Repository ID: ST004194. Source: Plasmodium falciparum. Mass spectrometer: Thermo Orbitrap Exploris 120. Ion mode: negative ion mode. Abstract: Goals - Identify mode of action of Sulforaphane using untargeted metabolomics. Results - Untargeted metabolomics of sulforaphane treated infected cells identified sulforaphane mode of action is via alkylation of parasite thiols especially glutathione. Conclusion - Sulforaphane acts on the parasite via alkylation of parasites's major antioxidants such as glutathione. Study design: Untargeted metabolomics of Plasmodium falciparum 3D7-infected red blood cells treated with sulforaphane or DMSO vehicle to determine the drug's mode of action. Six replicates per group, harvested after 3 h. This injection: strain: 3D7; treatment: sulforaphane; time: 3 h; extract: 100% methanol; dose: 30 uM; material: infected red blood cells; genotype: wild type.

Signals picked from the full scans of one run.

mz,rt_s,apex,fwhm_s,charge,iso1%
235.121,527,8.4e4,28,-,-
718.488,527,7.2e4,27,-,-
363.120,527,7.1e4,13,-,-
677.443,527,7.1e4,22,-,-
488.309,528,7.0e5,25,-,-
591.344,528,4.1e5,25,-,-
969.705,528,2.3e5,23,-,-
714.478,528,2.1e5,21,-,-
795.434,528,1.3e5,21,-,-
168.050,528,1.0e5,27,-,-
983.720,528,9.2e4,25,1,54
189.088,528,9.0e4,15,-,-
817.512,528,7.9e4,25,-,-
758.556,529,4.2e5,24,1,24
955.689,529,3.3e5,23,1,52
611.402,529,1.3e5,22,-,-
119.035,529,8.3e4,24,-,-
354.128,529,8.1e4,9,-,-
589.328,530,1.4e5,27,-,-
167.058,530,1.2e5,24,-,-
548.312,530,6.8e4,14,-,-
245.114,531,1.8e5,24,-,-
592.347,531,1.2e5,24,-,-
663.426,531,1.0e5,27,-,-
637.430,531,9.3e4,8,1,32
265.148,531,6.9e4,29,-,-
148.044,532,3.6e5,12,-,-
232.083,532,2.1e5,15,-,-
715.470,532,1.7e5,22,1,44
729.343,532,1.0e5,14,-,-
201.077,532,8.2e4,27,-,-
116.928,533,3.4e5,5,-,-
513.211,533,2.0e5,14,1,29
445.699,533,1.3e5,15,-,-
194.906,533,1.2e5,18,-,-
279.099,533,1.2e5,15,-,-
356.146,533,8.0e4,10,-,-
667.440,533,7.0e4,10,-,-
855.365,533,7.0e4,16,1,46
570.245,533,6.8e4,11,-,-
892.406,534,2.4e5,14,1,53
716.175,534,1.2e5,9,1,26
501.231,534,7.6e4,15,-,-
423.152,535,1.5e5,12,-,-
581.082,536,2.5e5,26,-,-
534.197,536,2.1e5,10,1,23
816.259,536,1.2e5,11,1,40
610.338,536,7.9e4,11,-,-
766.540,536,6.6e4,31,-,-
721.204,537,1.9e5,11,-,-
344.023,537,6.7e4,26,-,-
417.163,539,2.6e5,15,-,-
991.197,539,1.1e5,22,1,46
306.065,540,2.8e5,5,-,-
761.297,540,2.3e5,24,-,-
179.056,540,1.9e5,18,-,-
583.030,540,1.9e5,11,1,28
775.312,540,1.6e5,22,-,-
288.066,540,1.6e5,18,-,-
444.210,540,1.2e5,18,-,-
306.060,540,1.1e5,15,-,-
426.083,540,1.0e5,12,-,-
124.991,541,2.7e5,9,-,-
191.020,541,1.2e5,18,-,-
273.092,542,9.1e4,17,-,-
204.086,542,8.2e4,16,-,-
179.046,542,7.7e4,13,-,-
458.145,542,7.3e4,8,-,-
483.086,543,3.3e5,16,-,-
185.106,543,8.0e4,13,-,-
210.088,543,7.6e4,13,-,-
578.331,544,3.5e5,20,1,19
153.036,544,1.8e5,15,-,-
228.099,544,9.7e4,15,-,-
307.075,545,3.6e5,18,-,-
107.470,545,2.0e5,15,-,-
254.078,545,1.4e5,14,-,-
762.300,545,9.5e4,22,-,-
129.541,545,8.8e4,13,-,-
789.328,545,7.3e4,19,-,-
183.103,545,7.1e4,90,-,-
487.096,546,3.8e5,15,-,-
471.065,546,1.1e5,11,2,31
258.098,547,1.1e5,15,-,-
215.104,548,3.9e5,26,-,-
989.200,548,3.7e5,22,1,42
803.496,548,1.7e5,21,-,-
609.104,548,3.2e5,15,1,22
306.086,548,2.3e5,17,-,-
483.141,548,8.1e4,17,-,-
484.130,548,6.8e4,13,-,-
283.256,548,6.6e4,11,-,-
124.991,549,2.7e5,10,-,-
718.306,549,2.1e5,18,1,39
808.119,550,1.1e5,14,-,-
403.556,551,1.2e5,15,-,-
364.118,551,9.8e4,11,-,-
215.023,551,7.5e4,17,-,-
1005.170,551,6.7e4,21,-,-
260.089,552,2.0e5,17,-,-
790.189,552,1.4e5,17,1,34
804.499,552,9.1e4,21,-,-
356.171,553,1.3e5,16,1,17
328.046,553,1.2e5,26,-,-
378.134,554,2.6e5,16,1,21
344.032,554,8.4e4,31,-,-
505.087,555,5.1e5,28,1,18
737.199,555,7.9e4,12,-,-
375.142,555,7.7e4,10,-,-
242.078,555,7.2e4,18,-,-
568.083,555,6.9e4,8,-,-
328.058,556,3.5e5,47,1,11
462.246,557,1.7e5,16,1,31
716.175,557,1.6e5,11,1,29
514.304,557,1.5e5,18,-,-
354.061,557,6.6e4,10,-,-
448.230,558,5.7e5,24,1,20
744.556,558,8.5e4,25,-,-
82.278,558,1.5e5,15,-,-
288.156,558,1.4e5,15,-,-
273.076,558,1.1e5,10,-,-
209.067,558,9.0e4,15,-,-
283.078,559,1.3e5,12,-,-
467.127,560,7.2e4,16,-,-
225.099,561,2.4e5,13,-,-
514.350,561,1.9e5,24,-,-
116.929,562,4.5e5,7,-,-
283.256,562,7.3e4,90,-,-
134.895,562,6.8e4,10,-,-
471.215,563,7.9e4,14,-,-
175.072,565,2.0e5,16,-,-
473.311,565,9.5e4,52,-,-
211.084,566,5.7e5,16,1,7
308.057,566,1.2e5,44,-,-
663.426,566,8.5e4,45,-,-
627.409,566,7.9e4,12,-,-
245.114,567,6.5e5,18,1,11
528.237,567,2.1e5,13,2,54
167.058,567,9.3e4,59,-,-
168.050,567,8.9e4,60,-,-
689.428,568,2.1e5,26,1,33
359.157,568,1.5e5,17,-,-
206.047,568,1.2e5,50,-,-
201.124,568,1.1e5,13,-,-
128.072,569,4.0e5,14,-,-
969.705,569,2.0e5,56,-,-
679.504,569,1.6e5,67,-,-
251.115,569,1.2e5,14,-,-
261.055,569,8.6e4,16,-,-
618.391,569,6.5e4,49,-,-
203.092,569,7.2e4,30,-,-
955.689,570,2.8e5,60,-,-
611.403,570,1.1e5,59,-,-
758.556,571,4.0e5,50,-,-
504.210,571,2.2e5,15,1,32
224.056,571,1.6e5,14,-,-
81.059,571,1.4e5,50,-,-
745.514,571,1.4e5,44,1,50
378.097,571,1.0e5,16,-,-
580.284,571,7.0e4,21,-,-
957.695,571,6.5e4,44,-,-
145.062,572,7.7e4,21,-,-
713.474,573,5.6e5,48,1,39
149.045,573,4.7e5,15,-,-
330.061,573,1.6e5,15,-,-
164.035,573,1.4e5,56,-,-
601.382,573,9.1e4,15,-,-
140.072,573,8.1e4,52,-,-
243.099,573,7.1e4,33,-,-
503.352,573,6.9e4,45,-,-
677.443,573,6.6e4,38,-,-
205.083,574,3.0e5,17,-,-
453.336,574,1.8e5,56,-,-
399.250,574,1.5e5,56,-,-
631.248,574,8.7e4,17,-,-
75.278,574,7.2e4,59,-,-
970.708,576,1.2e5,50,-,-
771.568,576,9.5e4,50,-,-
426.163,576,7.8e4,14,-,-
731.529,577,2.6e5,53,-,-
715.470,577,1.8e5,46,-,-
956.692,577,1.6e5,56,-,-
858.844,577,1.1e5,16,2,83
82.616,577,8.4e4,49,-,-
742.425,578,9.5e4,17,1,43
759.560,578,8.6e4,48,-,-
983.720,578,8.6e4,53,-,-
591.343,579,3.3e5,80,1,34
241.094,580,7.0e4,16,-,-
572.080,580,2.3e5,15,-,-
389.168,580,1.6e5,17,-,-
589.328,580,1.1e5,56,-,-
200.056,580,9.6e4,17,-,-
646.107,580,8.3e4,15,-,-
716.474,580,7.5e4,49,-,-
398.130,580,6.8e4,17,-,-
337.104,581,1.7e5,14,-,-
105.019,581,1.4e5,17,-,-
517.164,581,1.0e5,56,-,-
594.326,581,6.6e4,42,-,-
194.906,582,4.8e5,4,-,-
143.915,582,1.8e5,10,-,-
134.895,582,1.3e5,12,-,-
117.929,582,1.1e5,11,-,-
150.042,583,1.8e5,13,-,-
178.044,583,1.8e5,20,-,-
490.306,584,2.9e5,47,-,-
540.126,584,1.5e5,16,1,27
361.130,584,7.2e4,16,-,-
745.543,585,1.6e5,53,-,-
87.009,586,5.6e5,26,-,-
236.077,586,3.3e5,16,1,10
717.485,586,1.5e5,58,-,-
302.136,586,1.3e5,14,-,-
533.253,586,8.9e4,55,-,-
500.104,586,8.2e4,15,-,-
368.157,587,1.8e5,16,1,25
706.426,587,1.5e5,18,-,-
855.545,587,1.4e5,21,1,55
464.174,587,1.2e5,17,-,-
282.084,587,1.1e5,13,-,-
529.162,587,7.4e4,12,-,-
560.170,587,7.2e4,15,-,-
623.333,588,1.9e5,83,-,-
254.090,588,1.0e5,16,-,-
511.112,588,9.5e4,11,-,-
320.092,588,8.5e4,16,-,-
342.076,588,7.4e4,15,-,-
499.100,589,4.7e5,13,-,-
547.317,589,3.0e5,81,-,-
209.060,589,1.1e5,15,-,-
932.594,589,7.1e4,14,-,-
575.312,590,4.8e5,63,-,-
705.423,590,4.1e5,18,-,-
321.049,590,2.4e5,14,-,-
632.173,590,2.0e5,112,-,-
718.488,590,7.1e4,75,-,-
444.246,590,1.6e5,17,-,-
697.380,590,1.4e5,16,1,41
275.068,590,1.3e5,17,-,-
316.115,590,7.4e4,13,-,-
132.868,590,7.1e4,14,-,-
215.056,590,7.1e4,70,-,-
593.323,591,2.2e5,52,-,-
129.019,591,2.0e5,30,-,-
931.591,591,1.2e5,17,-,-
306.048,591,7.4e4,38,-,-
117.929,593,1.3e5,5,-,-
134.895,593,9.9e4,5,-,-
111.020,594,1.9e5,18,-,-
305.045,597,5.9e5,37,-,-
232.094,597,1.9e5,22,-,-
576.316,597,1.6e5,54,-,-
365.122,598,1.1e5,13,-,-
594.202,599,9.2e4,16,-,-
326.119,600,2.4e5,15,-,-
405.096,600,1.2e5,13,-,-
189.077,601,1.1e5,59,-,-
531.255,601,8.9e4,54,-,-
263.071,601,7.1e4,16,-,-
364.118,602,7.1e5,14,-,-
421.681,602,1.8e5,10,2,47
813.534,602,7.1e4,17,1,42
497.135,602,6.6e4,25,-,-
487.252,603,4.3e5,14,1,20
844.370,603,1.8e5,14,1,47
618.359,603,1.0e5,37,-,-
633.176,603,9.3e4,110,-,-
202.048,604,1.7e5,11,-,-
587.366,605,4.8e5,17,1,28
136.033,605,1.4e5,17,-,-
391.154,606,3.6e5,12,1,18
122.976,606,1.8e5,69,-,-
229.083,606,1.5e5,31,-,-
172.958,606,1.3e5,51,-,-
858.568,606,8.7e4,13,-,-
556.274,606,7.5e4,13,-,-
795.433,607,4.0e5,6,1,52
647.242,607,1.6e5,5,-,-
195.906,607,1.5e5,10,-,-
278.981,607,1.2e5,5,-,-
134.895,607,9.8e4,5,-,-
664.118,608,2.8e5,11,1,23
288.120,608,2.0e5,13,-,-
167.021,608,1.5e5,12,-,-
245.114,608,1.2e5,15,-,-
361.007,608,6.7e4,13,-,-
631.393,609,5.8e5,14,1,27
516.231,609,1.9e5,12,-,-
164.039,609,1.8e5,12,-,-
329.124,609,1.4e5,42,-,-
774.481,609,7.5e4,79,-,-
290.088,610,4.8e5,13,1,12
857.561,610,1.0e5,13,-,-
275.088,611,4.6e5,15,1,11
367.105,611,8.0e4,9,-,-
630.274,612,3.2e5,11,1,27
663.338,612,1.2e5,13,-,-
865.159,612,6.7e4,8,-,-
245.078,612,5.3e5,11,1,8
228.099,612,3.8e5,14,1,9
228.051,612,2.5e5,14,-,-
359.119,612,1.7e5,10,-,-
318.076,612,1.6e5,12,-,-
843.176,612,1.6e5,8,1,33
244.167,613,2.1e5,13,-,-
557.143,613,1.8e5,11,-,-
368.038,613,1.7e5,14,-,-
358.209,613,1.3e5,17,-,-
470.152,613,1.1e5,8,-,-
582.296,613,7.8e4,7,-,-
311.100,613,6.9e4,8,-,-
73.568,614,6.4e5,5,-,-
115.004,614,3.5e5,22,-,-
459.257,614,3.2e5,14,1,20
424.033,614,1.7e5,16,-,-
526.119,614,1.6e5,9,-,-
273.073,614,1.3e5,11,-,-
140.986,614,1.2e5,76,-,-
471.263,614,1.2e5,10,1,24
568.280,614,1.0e5,9,-,-
637.152,614,8.7e4,9,-,-
275.054,615,1.7e5,13,-,-
211.001,615,1.7e5,12,-,-
457.248,615,1.6e5,12,1,28
768.148,615,1.3e5,21,-,-
1031.147,615,1.3e5,11,-,-
362.120,615,1.0e5,13,-,-
798.393,616,1.6e5,15,1,43
347.053,616,1.0e5,16,-,-
445.981,617,3.3e5,6,-,-
653.140,617,2.4e5,15,1,25
760.079,617,2.4e5,25,1,29
444.033,617,8.5e4,13,-,-
693.119,618,3.6e5,10,1,27
767.646,618,2.1e5,21,-,-
835.634,619,2.6e5,12,1,31
1001.354,619,1.2e5,17,2,90
143.035,621,2.1e5,21,-,-
558.065,621,1.4e5,15,-,-
408.011,621,7.7e4,14,-,-
624.247,621,7.1e4,14,-,-
836.135,622,1.4e5,12,2,58
662.073,622,1.0e5,10,-,-
662.603,623,4.5e5,16,-,-
348.060,623,1.1e5,15,-,-
1012.633,623,8.4e4,16,2,76
357.141,623,7.1e4,102,-,-
1005.149,623,3.3e5,16,-,-
1005.649,623,2.0e5,15,-,-
110.408,623,1.3e5,13,-,-
933.135,623,8.3e4,9,-,-
73.679,624,2.8e5,17,-,-
303.083,624,2.8e5,29,-,-
110.463,624,9.3e4,13,-,-
662.064,625,1.7e5,16,1,25
345.141,625,9.1e4,24,-,-
1004.647,626,4.3e5,16,-,-
932.632,626,1.1e5,10,1,36
601.078,626,8.7e4,16,-,-
314.034,626,8.0e4,15,-,-
134.047,626,6.8e4,22,-,-
873.190,627,3.9e5,25,-,-
549.296,627,1.2e5,23,-,-
888.271,627,7.1e4,17,2,78
1006.150,627,6.6e4,15,-,-
562.036,628,2.2e5,25,1,23
578.010,628,7.4e4,23,-,-
243.614,629,7.6e4,10,-,-
909.651,629,7.1e4,6,-,-
702.080,629,7.0e4,25,-,-
116.929,630,5.9e5,4,-,-
969.186,630,2.1e5,27,1,45
145.051,630,1.1e5,42,-,-
93.020,630,6.6e4,13,-,-
1003.702,630,6.6e4,7,-,-
684.085,631,5.3e5,26,1,30
898.159,631,3.1e5,8,2,76
874.193,631,1.4e5,25,-,-
230.022,631,7.9e4,12,-,-
549.317,632,8.5e4,67,-,-
193.072,632,6.8e4,19,-,-
469.064,632,6.5e4,13,-,-
909.149,633,8.2e4,8,-,-
683.435,633,2.0e5,10,-,-
159.030,633,1.4e5,15,-,-
248.033,633,1.4e5,14,-,-
374.213,633,1.1e5,15,-,-
533.105,633,9.0e4,12,-,-
224.056,633,8.5e4,14,-,-
617.356,634,2.4e5,15,-,-
590.322,634,7.6e4,19,-,-
400.032,634,6.7e4,14,-,-
566.604,635,8.7e4,10,-,-
561.253,635,7.4e4,13,-,-
533.253,635,7.1e4,33,-,-
412.032,636,7.2e5,13,1,13
713.474,636,2.3e5,17,-,-
741.497,636,1.8e5,18,1,29
555.087,636,1.2e5,9,-,-
